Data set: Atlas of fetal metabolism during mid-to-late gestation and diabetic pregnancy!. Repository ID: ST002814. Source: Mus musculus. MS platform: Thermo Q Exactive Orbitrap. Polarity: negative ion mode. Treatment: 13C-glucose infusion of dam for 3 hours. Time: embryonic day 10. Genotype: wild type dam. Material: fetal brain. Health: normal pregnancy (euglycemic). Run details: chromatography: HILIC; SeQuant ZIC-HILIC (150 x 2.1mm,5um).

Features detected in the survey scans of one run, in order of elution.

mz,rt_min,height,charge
100.9944,18.67,1.7e5,-
410.8306,18.67,1.7e5,-
516.7939,18.67,1.3e5,-
434.8099,18.67,9.6e4,-
116.9415,18.67,9.6e4,-
472.8299,18.67,6.8e4,-
100.9980,18.67,3.3e4,-
388.8489,18.72,2.3e5,-
244.9295,18.72,1.8e5,-
488.7785,18.72,1.7e5,-
266.9117,18.72,1.6e5,-
570.7234,18.72,1.5e5,-
532.7677,18.72,1.5e5,-
554.7491,18.72,1.4e5,-
344.8590,18.72,1.3e5,-
138.9212,18.72,1.3e5,-
368.8385,18.72,1.2e5,-
309.8701,18.72,9.0e4,-
100.9878,18.72,8.9e4,-
138.9586,18.72,8.1e4,-
138.9348,18.72,7.3e4,-
182.9014,18.72,6.1e4,-
375.8413,18.72,5.4e4,-
282.9006,18.72,5.3e4,-
692.6606,18.72,5.3e4,-
428.8023,18.72,5.3e4,-
180.9300,18.72,4.9e4,-
160.9392,18.72,4.0e4,-
161.9553,18.77,2.9e5,-
116.9432,18.77,2.7e5,-
384.8128,18.77,1.7e5,-
116.9527,18.77,1.4e5,-
158.9480,18.77,1.4e5,-
450.7841,18.77,1.3e5,-
216.9287,18.77,1.2e5,-
366.8662,18.77,8.8e4,-
163.9346,18.77,7.7e4,-
116.9517,18.77,7.5e4,-
72.9608,18.77,7.2e4,-
180.9499,18.77,5.6e4,-
